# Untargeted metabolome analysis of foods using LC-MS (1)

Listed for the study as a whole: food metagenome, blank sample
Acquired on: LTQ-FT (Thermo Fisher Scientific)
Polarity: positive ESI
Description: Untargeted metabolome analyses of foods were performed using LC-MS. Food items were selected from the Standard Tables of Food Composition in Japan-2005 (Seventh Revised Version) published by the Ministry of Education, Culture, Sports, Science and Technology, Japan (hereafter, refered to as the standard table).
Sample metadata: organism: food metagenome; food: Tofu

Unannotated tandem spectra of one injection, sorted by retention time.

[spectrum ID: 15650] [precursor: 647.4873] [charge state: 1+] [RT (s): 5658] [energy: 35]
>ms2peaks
629.460(999) | 611.521(331) | 531.587(93) | 593.286(53) |
533.714(47) | 353.383(47) | 365.668(43) | 569.523(43) |
477.483(41) | 503.334(35) | 423.323(31) | 576.382(31) |
605.249(31) | 519.619(27) | 506.320(27) | 534.766(27) |
580.197(26) | 481.112(26) | 375.198(26) | 591.035(26) |
397.111(24) | 422.021(22)

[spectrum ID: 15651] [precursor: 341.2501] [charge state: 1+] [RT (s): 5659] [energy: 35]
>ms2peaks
323.299(999) | 299.239(64) | 247.288(61) | 172.988(44) |
305.231(44) | 169.080(31) | 158.855(25)

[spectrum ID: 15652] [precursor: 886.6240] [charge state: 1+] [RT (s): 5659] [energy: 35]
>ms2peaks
827.437(999) | 557.613(919) | 633.309(604) | 660.205(431) |
631.424(355) | 489.893(351) | 849.938(332) | 559.037(297) |
630.742(296) | 781.492(277) | 759.357(214) | 540.690(209) |
788.536(188) | 498.814(172) | 688.491(168) | 704.730(147) |
543.552(134) | 433.416(119) | 801.752(116) | 758.008(116) |
551.233(115) | 850.809(103)

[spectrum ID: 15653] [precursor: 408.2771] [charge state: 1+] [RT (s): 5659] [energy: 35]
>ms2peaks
390.374(999) | 358.906(315) | 372.780(268) | 347.379(197) |
355.053(147) | 265.167(128) | 286.937(126) | 367.285(125) |
341.419(122) | 294.317(115) | 379.278(109) | 325.353(106) |
252.927(104) | 343.257(104) | 239.032(99) | 365.444(86) |
180.930(86) | 118.966(71) | 353.051(69) | 304.365(66) |
210.013(62) | 251.063(58)

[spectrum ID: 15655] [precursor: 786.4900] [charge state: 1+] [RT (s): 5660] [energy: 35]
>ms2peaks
770.414(999) | 752.547(514) | 670.446(308) | 669.556(301) |
769.542(228) | 611.515(210) | 694.585(199) | 734.506(163) |
629.065(155) | 712.389(151) | 654.476(133) | 751.723(132) |
632.032(126) | 629.739(110) | 771.509(71) | 646.685(66) |
632.633(62) | 647.659(50) | 672.314(44) | 668.461(44) |
603.408(44) | 474.425(32)

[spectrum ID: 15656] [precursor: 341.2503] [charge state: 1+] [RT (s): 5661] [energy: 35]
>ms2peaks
323.251(999) | 305.204(71) | 172.988(59) | 247.273(38) |
142.894(32) | 295.120(31) | 121.083(30) | 169.034(29) |
159.086(26) | 303.304(22) | 297.288(22)

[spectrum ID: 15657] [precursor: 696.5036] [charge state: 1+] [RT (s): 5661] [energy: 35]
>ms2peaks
665.488(999) | 664.405(437) | 678.541(386) | 609.598(260) |
597.624(250) | 625.144(188) | 295.273(161) | 679.474(160) |
620.757(149) | 390.272(146) | 291.336(134) | 489.368(122) |
386.237(100) | 634.968(95) | 660.730(93) | 577.629(91) |
640.136(70) | 658.879(66) | 651.531(62) | 440.325(62) |
585.252(61) | 457.245(61)

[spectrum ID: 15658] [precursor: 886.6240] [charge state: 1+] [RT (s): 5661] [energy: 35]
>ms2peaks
815.432(999) | 868.556(855) | 869.629(756) | 491.298(713) |
629.570(598) | 851.560(523) | 722.495(364) | 467.339(332) |
706.209(332) | 728.494(276) | 630.482(263) | 826.595(234) |
403.388(202) | 701.860(198) | 840.103(194) | 719.938(186) |
703.659(184) | 748.615(181) | 612.564(172) | 562.590(169) |
758.546(163) | 698.380(160)

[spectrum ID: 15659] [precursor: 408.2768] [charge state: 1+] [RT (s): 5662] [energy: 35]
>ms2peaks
373.179(999) | 359.344(743) | 389.852(680) | 391.245(607) |
363.445(559) | 182.820(490) | 123.029(444) | 372.277(436) |
285.187(421) | 366.770(409) | 377.156(297) | 323.231(257) |
223.073(236) | 375.686(215) | 187.058(212) | 229.177(210) |
355.297(209) | 175.216(207) | 268.097(178) | 347.093(176) |
309.348(170) | 341.342(163)

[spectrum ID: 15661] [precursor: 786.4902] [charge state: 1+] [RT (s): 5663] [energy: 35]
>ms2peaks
669.451(999) | 769.506(630) | 668.385(603) | 751.349(361) |
768.535(210) | 628.535(185) | 627.465(175) | 725.259(124) |
726.321(77) | 610.552(63) | 750.350(63) | 646.080(56) |
647.281(51) | 546.368(51) | 671.704(44) | 686.521(37) |
609.654(37) | 614.481(33) | 655.690(25) | 601.487(22) |
321.226(21) | 351.309(20)

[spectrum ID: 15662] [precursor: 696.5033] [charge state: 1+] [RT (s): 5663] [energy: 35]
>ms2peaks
678.554(999) | 665.409(759) | 664.499(705) | 470.407(499) |
609.157(450) | 555.674(301) | 438.531(202) | 535.302(153) |
639.984(139) | 650.198(102) | 517.426(89) | 618.435(89) |
591.413(78) | 679.260(78) | 629.458(72) | 605.054(62) |
581.276(56) | 414.287(56) | 509.359(39) | 503.264(34)

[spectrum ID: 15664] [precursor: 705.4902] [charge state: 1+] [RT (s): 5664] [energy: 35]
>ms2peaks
353.365(999) | 409.355(953) | 547.524(209) | 688.409(196) |
670.292(173) | 687.594(168) | 410.451(159) | 605.355(131) |
354.390(120) | 606.469(104) | 375.307(99) | 376.400(92) |
462.406(61) | 675.605(50) | 567.355(46) | 621.186(40) |
506.196(34) | 275.153(33) | 517.173(32) | 337.051(31) |
607.757(28) | 524.603(25)

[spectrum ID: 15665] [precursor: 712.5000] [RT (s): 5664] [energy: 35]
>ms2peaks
694.506(999) | 627.475(814) | 563.216(434) | 676.741(342) |
648.605(286) | 659.309(264) | 643.838(263) | 545.524(259) |
641.725(229) | 459.123(226) | 626.571(198) | 513.394(172) |
582.334(171) | 587.714(169) | 579.292(161) | 523.394(151) |
571.397(149) | 377.380(140) | 470.029(133) | 663.226(132) |
641.007(130) | 649.207(126)

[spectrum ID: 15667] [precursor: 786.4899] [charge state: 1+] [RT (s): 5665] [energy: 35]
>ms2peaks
669.478(999) | 769.529(566) | 668.487(500) | 768.458(481) |
751.435(415) | 750.449(254) | 628.332(247) | 725.444(156) |
545.507(72) | 646.335(71) | 726.431(67) | 627.522(60) |
506.458(46) | 687.200(44) | 278.142(44) | 656.577(42) |
546.265(39) | 333.215(35) | 708.510(32) | 601.658(26) |
610.829(25) | 466.484(25)

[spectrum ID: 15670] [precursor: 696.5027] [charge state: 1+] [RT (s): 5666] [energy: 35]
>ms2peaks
664.386(999) | 678.417(599) | 665.337(440) | 639.572(257) |
548.029(211) | 456.518(211) | 313.113(205) | 632.403(204) |
660.951(198) | 495.230(192) | 532.420(188) | 677.712(185) |
537.521(184) | 679.329(184) | 535.691(180) | 647.677(168) |
608.226(168) | 658.285(167) | 329.285(161) | 399.492(156) |
593.969(154) | 359.072(137)

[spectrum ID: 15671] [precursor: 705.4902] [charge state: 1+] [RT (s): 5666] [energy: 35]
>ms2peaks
409.334(999) | 353.385(957) | 547.532(200) | 606.465(193) |
605.430(160) | 410.420(138) | 688.542(136) | 687.597(130) |
319.268(62) | 625.909(40) | 640.916(40) | 588.463(35) |
390.201(34) | 354.214(34) | 689.568(30) | 443.518(27) |
430.141(24) | 670.094(22) | 211.270(22)

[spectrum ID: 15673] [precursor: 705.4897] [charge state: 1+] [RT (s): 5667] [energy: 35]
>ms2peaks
353.353(999) | 409.431(903) | 605.564(231) | 375.401(224) |
547.426(166) | 687.703(161) | 545.554(68) | 319.379(62) |
661.225(46) | 644.920(45) | 548.452(44) | 371.402(43) |
543.425(41) | 518.289(33) | 452.320(33) | 663.943(33) |
447.211(31) | 686.702(29) | 559.539(29) | 481.228(29) |
566.103(24) | 670.245(24)

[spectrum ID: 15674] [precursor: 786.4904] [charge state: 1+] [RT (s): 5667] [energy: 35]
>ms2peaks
669.530(999) | 769.362(952) | 668.473(662) | 751.559(498) |
628.611(349) | 768.411(235) | 646.144(139) | 610.564(116) |
627.697(107) | 545.467(80) | 546.513(77) | 609.810(58) |
277.339(58) | 535.388(54) | 629.367(49) | 726.106(43) |
647.017(37) | 505.260(35) | 555.311(32) | 673.365(32) |
743.786(30) | 295.361(28)

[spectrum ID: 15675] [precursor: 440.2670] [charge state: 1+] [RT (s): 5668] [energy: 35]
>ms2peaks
421.963(999) | 230.942(940) | 366.158(815) | 228.156(724) |
263.185(578) | 321.219(477) | 312.691(381) | 267.137(335) |
175.061(331) | 126.839(304) | 391.172(277) | 405.493(221) |
323.245(215) | 396.143(171) | 149.185(138) | 246.985(98) |
245.200(97)

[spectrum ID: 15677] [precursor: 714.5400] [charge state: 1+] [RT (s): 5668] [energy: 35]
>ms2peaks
679.251(999) | 643.462(551) | 683.060(539) | 529.521(494) |
423.334(424) | 647.390(422) | 696.325(413) | 629.521(390) |
661.531(364) | 611.846(270) | 571.452(202) | 628.777(202) |
561.199(193) | 409.476(186) | 608.143(181) | 416.497(177) |
554.771(176) | 431.369(146) | 697.397(131) | 363.215(120) |
601.029(112) | 604.023(95)

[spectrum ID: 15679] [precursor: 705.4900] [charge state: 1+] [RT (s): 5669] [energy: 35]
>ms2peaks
409.310(999) | 353.266(682) | 547.397(354) | 517.223(268) |
375.249(255) | 319.116(217) | 606.623(176) | 660.193(165) |
605.572(152) | 533.370(139) | 638.303(138) | 410.271(134) |
661.610(117) | 588.715(98) | 687.431(85) | 392.385(85) |
564.506(84) | 359.387(69) | 240.085(60) | 321.328(60) |
354.321(47) | 531.431(41)

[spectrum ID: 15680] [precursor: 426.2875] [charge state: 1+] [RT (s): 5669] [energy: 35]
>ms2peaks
408.089(999) | 339.250(152) | 390.184(115) | 399.457(103) |
409.017(81) | 384.248(80) | 391.130(66) | 409.683(65) |
281.252(56) | 366.446(56) | 395.184(55) | 297.164(52) |
316.111(52) | 170.944(50) | 397.232(49) | 351.940(46) |
378.422(42) | 262.275(41) | 238.204(39) | 380.072(39) |
340.864(36) | 338.308(36)

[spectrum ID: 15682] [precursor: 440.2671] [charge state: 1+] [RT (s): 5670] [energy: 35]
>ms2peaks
421.909(999) | 384.142(207) | 423.075(159) | 325.863(94) |
132.843(93) | 370.236(91) | 387.273(89) | 403.985(73) |
409.417(70) | 339.365(58) | 353.335(56) | 351.192(52) |
141.988(51) | 211.237(49) | 391.190(49) | 396.057(49) |
431.767(44) | 138.972(44) | 292.975(42) | 245.118(40) |
160.902(39) | 405.257(37)

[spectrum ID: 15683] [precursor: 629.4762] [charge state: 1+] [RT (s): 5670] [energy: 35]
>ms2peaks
612.555(999) | 611.624(434) | 483.446(149) | 516.432(141) |
383.346(108) | 556.288(69) | 538.682(51) | 453.859(48) |
500.821(45) | 595.308(42) | 594.560(36) | 401.657(36) |
573.897(34) | 229.195(32) | 593.601(31) | 457.554(28) |
473.809(28) | 359.272(28) | 537.468(27) | 409.693(26) |
374.098(25) | 348.271(24)

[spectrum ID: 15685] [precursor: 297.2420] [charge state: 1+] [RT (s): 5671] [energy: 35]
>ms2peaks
279.154(999) | 239.107(80) | 197.051(46) | 138.953(45) |
170.986(27) | 153.009(24) | 243.255(22) | 257.075(20)

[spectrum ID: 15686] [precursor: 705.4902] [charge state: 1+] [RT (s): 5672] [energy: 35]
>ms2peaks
409.411(999) | 353.227(731) | 605.505(220) | 687.620(191) |
376.364(78) | 377.226(63) | 623.649(60) | 495.932(56) |
548.476(54) | 375.362(51) | 410.305(48) | 391.394(43) |
547.369(42) | 606.605(42) | 669.007(34) | 673.688(30) |
532.649(28) | 354.374(26) | 335.201(24) | 463.545(24) |
565.581(24) | 558.644(23)

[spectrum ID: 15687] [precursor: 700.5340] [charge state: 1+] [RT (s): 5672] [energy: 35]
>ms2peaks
409.331(999) | 682.609(630) | 683.493(548) | 613.564(530) |
631.644(354) | 615.733(299) | 264.723(297) | 584.600(292) |
561.895(280) | 400.660(279) | 224.162(270) | 664.810(263) |
252.188(255) | 334.757(251) | 293.003(246) | 600.979(183) |
599.480(170) | 585.961(166) | 353.307(160) | 389.320(147) |
587.473(139) | 654.471(131)

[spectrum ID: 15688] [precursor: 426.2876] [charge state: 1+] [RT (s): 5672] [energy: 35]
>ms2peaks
408.450(999) | 409.366(473) | 228.838(427) | 339.393(359) |
410.490(317) | 164.974(247) | 390.822(236) | 286.120(222) |
366.173(215) | 269.144(204) | 356.676(177) | 377.003(177) |
352.033(137) | 398.334(120) | 156.101(81) | 315.282(78) |
333.268(78)

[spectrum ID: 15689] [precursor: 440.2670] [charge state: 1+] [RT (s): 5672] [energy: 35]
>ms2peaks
422.200(999) | 421.362(444) | 394.066(328) | 390.945(189) |
411.386(146) | 179.136(138) | 404.456(136) | 372.300(127) |
337.259(127) | 395.093(122) | 199.071(111) | 423.315(109) |
297.236(106) | 353.328(103) | 319.178(97) | 405.159(96) |
272.272(94) | 387.190(93) | 263.044(92) | 274.242(86) |
366.167(73) | 342.370(73)

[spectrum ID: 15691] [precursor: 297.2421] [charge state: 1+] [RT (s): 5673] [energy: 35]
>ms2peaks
279.164(999) | 239.161(94) | 197.011(46) | 261.158(32) |
139.022(23) | 153.056(22) | 171.039(21)

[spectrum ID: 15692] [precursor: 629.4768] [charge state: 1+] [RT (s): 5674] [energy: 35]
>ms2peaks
611.529(999) | 515.619(115) | 216.992(63) | 568.705(37) |
519.507(36) | 439.474(36) | 505.197(36) | 383.452(35) |
353.378(30) | 537.472(29) | 555.919(29) | 593.493(27) |
509.717(26) | 612.445(26) | 365.375(26) | 359.318(22)

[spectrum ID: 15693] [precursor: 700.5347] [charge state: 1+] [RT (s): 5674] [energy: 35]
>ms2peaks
664.645(999) | 636.410(738) | 600.756(692) | 619.922(649) |
373.179(595) | 331.183(526) | 561.599(526) | 403.314(487) |
682.736(481) | 519.961(399) | 615.503(381) | 523.286(375) |
448.143(374) | 371.666(326) | 405.187(318) | 295.332(289) |
683.643(280) | 657.868(272) | 407.116(254) | 437.478(223) |
647.679(217) | 603.391(216)

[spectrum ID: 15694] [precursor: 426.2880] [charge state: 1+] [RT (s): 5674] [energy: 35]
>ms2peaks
408.179(999) | 409.126(290) | 339.355(218) | 390.828(102) |
390.062(99) | 377.412(98) | 281.174(92) | 327.953(64) |
154.972(56) | 178.804(52) | 338.682(48) | 395.188(47) |
375.110(44) | 316.252(44) | 275.336(40) | 262.083(35) |
241.099(34) | 298.244(32) | 153.195(31) | 369.452(29) |
290.285(29) | 246.872(27)

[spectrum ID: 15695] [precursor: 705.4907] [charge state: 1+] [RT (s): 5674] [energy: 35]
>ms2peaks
353.294(999) | 409.352(792) | 354.389(213) | 688.637(130) |
547.391(128) | 687.641(118) | 410.426(111) | 605.545(90) |
319.222(77) | 677.996(75) | 579.480(71) | 577.223(69) |
581.409(54) | 639.497(51) | 389.357(51) | 476.981(44) |
617.144(43) | 320.229(37) | 383.217(36) | 376.372(34) |
439.377(34) | 375.445(32)

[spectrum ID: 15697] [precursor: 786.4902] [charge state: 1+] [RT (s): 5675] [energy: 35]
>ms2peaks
668.517(999) | 768.293(644) | 750.486(360) | 627.464(157) |
645.405(98) | 725.356(90) | 609.517(84) | 545.369(77) |
628.361(74) | 505.447(49) | 351.404(46) | 646.338(23) |
686.048(22)

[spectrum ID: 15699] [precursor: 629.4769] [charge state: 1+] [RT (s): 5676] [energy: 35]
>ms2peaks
611.560(999) | 515.496(219) | 555.522(44) | 612.528(41) |
369.328(32) | 384.804(29) | 593.595(28) | 499.793(27) |
443.378(22) | 387.664(22) | 537.667(21) | 337.322(21) |
371.422(21) | 529.441(21) | 519.496(21)

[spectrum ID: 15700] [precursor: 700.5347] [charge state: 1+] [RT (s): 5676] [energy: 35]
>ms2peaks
683.459(999) | 682.573(440) | 407.291(412) | 631.660(293) |
545.319(214) | 373.313(166) | 603.592(137) | 629.711(135) |
646.391(86) | 657.468(80) | 641.596(80) | 639.511(80) |
673.527(79) | 633.471(78) | 655.249(70) | 271.258(68) |
651.309(67) | 614.685(61) | 237.015(59) | 412.992(59) |
537.608(58) | 601.560(57)

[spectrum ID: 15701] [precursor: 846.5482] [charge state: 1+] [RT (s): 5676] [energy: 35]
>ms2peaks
828.469(999) | 746.508(833) | 646.365(465) | 688.485(232) |
728.020(191) | 792.490(187) | 606.263(173) | 728.768(168) |
706.297(167) | 810.594(157) | 829.335(153) | 714.547(128) |
786.441(94) | 536.654(84) | 553.442(75) | 585.488(70) |
326.843(69) | 477.186(55) | 748.585(45) | 816.764(40) |
723.497(39) | 345.022(33)

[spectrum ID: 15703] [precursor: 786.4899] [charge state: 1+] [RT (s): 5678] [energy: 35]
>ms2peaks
668.465(999) | 768.598(603) | 627.410(216) | 750.625(207) |
767.962(166) | 645.563(77) | 545.459(71) | 686.172(64) |
725.268(56) | 628.433(53) | 609.469(33) | 505.319(28) |
440.871(23) | 742.880(20)

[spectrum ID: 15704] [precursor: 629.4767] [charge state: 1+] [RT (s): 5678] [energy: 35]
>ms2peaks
611.489(999) | 515.492(92) | 555.474(84) | 612.331(78) |
537.509(77) | 593.318(61) | 383.388(46) | 457.508(43) |
513.450(38) | 401.372(31) | 483.364(31) | 353.291(24) |
519.482(23)

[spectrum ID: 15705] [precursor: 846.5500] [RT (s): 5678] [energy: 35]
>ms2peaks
728.292(999) | 746.258(826) | 646.038(680) | 734.668(557) |
828.532(484) | 714.500(412) | 606.152(395) | 534.213(379) |
688.567(130) | 701.497(75)

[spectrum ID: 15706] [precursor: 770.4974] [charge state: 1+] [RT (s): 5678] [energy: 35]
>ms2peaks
752.572(999) | 551.235(315) | 707.863(271) | 674.732(269) |
652.643(263) | 560.618(258) | 428.218(241) | 644.400(219) |
516.533(203) | 289.078(187) | 529.589(177) | 430.011(165) |
629.935(153) | 628.572(136) | 584.785(135) | 611.595(131) |
701.316(115) | 567.111(112) | 583.428(105) | 726.443(102) |
443.800(99) | 588.815(94)

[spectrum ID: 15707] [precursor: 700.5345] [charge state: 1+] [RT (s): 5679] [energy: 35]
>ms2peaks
351.315(999) | 683.658(747) | 545.536(551) | 407.326(527) |
603.602(393) | 631.489(349) | 543.534(345) | 601.467(295) |
373.324(278) | 632.484(229) | 656.200(219) | 391.333(212) |
639.356(209) | 333.277(181) | 665.350(171) | 353.059(160) |
409.308(159) | 655.253(156) | 415.096(151) | 616.547(148) |
335.340(135) | 546.223(134)

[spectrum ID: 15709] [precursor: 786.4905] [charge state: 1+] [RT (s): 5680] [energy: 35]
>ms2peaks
768.316(999) | 668.472(933) | 750.500(361) | 627.514(274) |
645.604(212) | 628.433(114) | 505.099(84) | 609.518(52) |
725.530(46) | 732.112(43) | 686.376(37) | 769.024(34) |
676.943(32) | 277.085(29) | 545.262(29) | 707.295(27) |
534.333(23) | 757.490(21)

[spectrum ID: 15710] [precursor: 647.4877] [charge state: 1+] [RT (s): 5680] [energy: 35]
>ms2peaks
629.457(999) | 630.327(109) | 611.989(89) | 367.406(59) |
611.309(56) | 615.901(43) | 587.556(42) | 572.466(39) |
267.052(37) | 585.580(35) | 529.550(31) | 531.563(31) |
605.505(29) | 506.559(28) | 575.152(28) | 454.465(25) |
562.785(22) | 541.304(21) | 435.407(20) | 475.387(20)

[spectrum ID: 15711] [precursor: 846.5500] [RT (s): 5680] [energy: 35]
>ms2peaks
828.619(999) | 646.496(389) | 746.371(231) | 714.312(203) |
728.615(168) | 810.364(100) | 535.269(74) | 802.249(47) |
800.090(32) | 815.386(25) | 549.980(24) | 524.122(23) |
605.940(20) | 706.560(20)

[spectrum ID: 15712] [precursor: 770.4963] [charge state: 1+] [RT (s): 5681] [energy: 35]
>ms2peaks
752.508(999) | 640.855(810) | 709.524(493) | 732.284(471) |
734.708(382) | 639.409(380) | 703.603(349) | 625.348(304) |
711.414(290) | 601.694(286) | 351.229(253) | 402.314(215) |
626.910(203) | 704.626(194) | 700.485(184) | 724.230(184) |
515.378(156) | 265.145(151) | 629.487(146) | 726.368(146) |
440.167(138) | 418.348(134)

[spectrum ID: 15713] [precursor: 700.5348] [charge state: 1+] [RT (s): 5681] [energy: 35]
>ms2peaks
407.427(999) | 631.640(583) | 601.978(469) | 349.069(446) |
355.110(417) | 683.535(397) | 317.381(334) | 603.619(305) |
501.377(302) | 684.476(288) | 408.457(252) | 283.263(248) |
525.770(240) | 335.040(193) | 604.286(166) | 333.691(164) |
658.543(153) | 499.242(145) | 545.616(140) | 640.291(140) |
503.462(129) | 577.423(112)

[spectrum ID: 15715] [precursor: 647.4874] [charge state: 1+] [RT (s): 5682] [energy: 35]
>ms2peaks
629.655(999) | 611.616(235) | 628.911(202) | 517.715(41) |
325.958(40) | 379.279(40) | 313.324(39) | 451.458(39) |
461.721(38) | 630.477(36) | 440.395(36) | 346.658(34) |
455.205(34) | 259.226(33) | 385.084(30) | 531.440(30) |
612.370(28) | 493.748(27) | 512.120(24) | 269.047(23) |
537.631(21) | 616.908(21)

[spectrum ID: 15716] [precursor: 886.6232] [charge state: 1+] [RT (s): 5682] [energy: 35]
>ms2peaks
827.400(999) | 571.907(452) | 593.423(441) | 868.503(308) |
699.671(269) | 839.249(222) | 507.412(193) | 800.748(162)

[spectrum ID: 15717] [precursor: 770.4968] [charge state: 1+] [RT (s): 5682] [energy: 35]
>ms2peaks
333.030(999) | 473.693(474) | 525.312(399) | 751.714(379) |
734.732(375) | 607.859(374) | 752.369(372) | 733.948(306) |
738.545(297) | 717.431(248) | 507.962(221) | 703.495(201) |
625.097(158) | 516.233(115) | 629.583(94)

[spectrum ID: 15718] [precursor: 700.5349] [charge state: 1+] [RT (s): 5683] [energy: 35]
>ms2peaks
683.809(999) | 407.484(368) | 317.268(356) | 352.382(308) |
603.509(252) | 528.273(245) | 601.669(213) | 351.177(209) |
545.416(193) | 639.751(139) | 391.324(120) | 604.794(115) |
514.761(110) | 563.531(106) | 333.406(92) | 631.440(85) |
615.448(85) | 552.240(81) | 408.452(81) | 354.191(73) |
546.751(67) | 632.380(59)

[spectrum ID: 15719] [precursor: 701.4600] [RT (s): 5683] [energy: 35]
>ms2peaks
683.788(999) | 407.326(746) | 373.330(619) | 545.297(556) |
317.104(542) | 603.414(428) | 588.340(391) | 333.036(367) |
655.732(327) | 665.472(312) | 351.385(294) | 374.365(250) |
632.348(222) | 682.817(216) | 353.285(209) | 389.195(209) |
631.308(204) | 486.163(165) | 614.971(145) | 472.655(143) |
601.823(130) | 513.617(119)

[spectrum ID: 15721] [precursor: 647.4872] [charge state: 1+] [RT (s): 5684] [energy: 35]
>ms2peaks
629.495(999) | 611.509(123) | 367.661(46) | 624.571(40) |
573.437(39) | 506.274(38) | 363.274(32) | 605.449(30) |
489.213(30) | 531.381(27) | 292.916(24) | 343.244(22)

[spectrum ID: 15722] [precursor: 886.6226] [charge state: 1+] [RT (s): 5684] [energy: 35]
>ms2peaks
868.739(999) | 827.446(449) | 848.283(292) | 643.730(233) |
714.595(186) | 613.513(184) | 800.917(167) | 819.806(167) |
718.875(151) | 444.164(142) | 594.349(122) | 562.444(114) |
790.000(97) | 367.435(96) | 826.571(89) | 533.612(87) |
798.031(84) | 588.284(83) | 593.308(83) | 336.149(80) |
833.557(75) | 606.607(70)

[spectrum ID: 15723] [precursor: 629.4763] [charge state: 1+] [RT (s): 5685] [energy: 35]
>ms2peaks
612.605(999) | 611.471(395) | 483.367(226) | 501.459(192) |
515.703(152) | 613.613(130) | 390.230(126) | 514.952(126) |
363.021(111) | 383.468(107) | 209.239(104) | 520.610(97) |
398.446(97) | 243.190(96) | 278.344(93) | 594.675(69) |
313.374(65) | 275.715(57) | 513.847(47) | 575.338(46) |
512.329(46) | 455.413(42)

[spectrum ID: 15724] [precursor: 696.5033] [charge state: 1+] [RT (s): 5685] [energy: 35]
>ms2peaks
680.532(999) | 681.477(634) | 551.237(618) | 639.792(480) |
600.476(399) | 645.376(392) | 586.614(326) | 331.198(321) |
445.329(291) | 488.306(265) | 326.215(264) | 631.730(258) |
565.177(216) | 610.173(213) | 504.273(206) | 562.705(205) |
564.546(177) | 627.747(174) | 652.050(165) | 667.714(153) |
417.152(152) | 334.997(124)

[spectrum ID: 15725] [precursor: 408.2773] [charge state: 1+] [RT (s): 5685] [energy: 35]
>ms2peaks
390.303(999) | 358.970(464) | 391.081(387) | 343.041(364) |
377.162(180) | 227.286(148) | 373.243(142) | 341.422(135) |
222.943(94) | 247.243(92) | 255.284(84) | 190.982(78) |
318.910(78) | 377.790(67) | 271.218(64) | 120.991(63) |
182.924(57) | 356.787(48) | 362.023(47) | 344.664(47) |
363.879(45) | 138.148(43)

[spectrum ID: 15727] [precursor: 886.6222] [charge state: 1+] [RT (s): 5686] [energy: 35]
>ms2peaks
827.623(999) | 673.561(652) | 437.287(467) | 788.237(380) |
769.587(378) | 237.738(354) | 701.311(342) | 424.227(340) |
464.534(289) | 833.072(250) | 829.618(198) | 715.297(190) |
840.530(172) | 824.223(162) | 579.164(159) | 657.838(157) |
345.339(133) | 783.972(119)

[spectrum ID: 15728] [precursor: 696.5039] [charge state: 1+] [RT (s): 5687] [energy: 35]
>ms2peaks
665.474(999) | 664.258(685) | 280.917(479) | 660.978(414) |
678.432(394) | 385.023(280) | 652.757(260) | 553.983(253) |
529.645(242) | 545.415(230) | 535.982(214) | 660.377(201) |
383.264(166) | 331.179(166) | 413.425(166) | 221.906(149) |
625.468(145) | 329.402(133) | 662.477(109) | 260.319(107) |
417.414(77) | 619.949(73)

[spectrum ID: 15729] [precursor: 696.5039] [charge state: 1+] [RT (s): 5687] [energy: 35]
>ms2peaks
681.503(999) | 613.056(513) | 339.328(487) | 677.464(459) |
527.553(453) | 680.561(300) | 667.556(286) | 639.423(177) |
424.360(143) | 601.616(95)

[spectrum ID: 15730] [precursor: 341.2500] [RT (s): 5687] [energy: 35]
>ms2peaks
323.246(999) | 305.248(63) | 211.113(61) | 143.035(55) |
159.036(47) | 121.063(35) | 157.028(33) | 169.069(29) |
299.330(29) | 109.071(24) | 324.184(23) | 224.108(22) |
187.093(21) | 182.975(21)

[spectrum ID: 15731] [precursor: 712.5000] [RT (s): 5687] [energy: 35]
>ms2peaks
627.591(999) | 645.446(771) | 663.200(539) | 694.882(475) |
626.828(436) | 523.656(377) | 407.215(325) | 659.375(319) |
561.394(305) | 471.652(302) | 227.051(300) | 500.110(291) |
425.180(270) | 674.602(249) | 695.551(249) | 461.359(239) |
649.073(235) | 644.296(230) | 528.328(224) | 670.935(200) |
505.299(197) | 547.315(196)
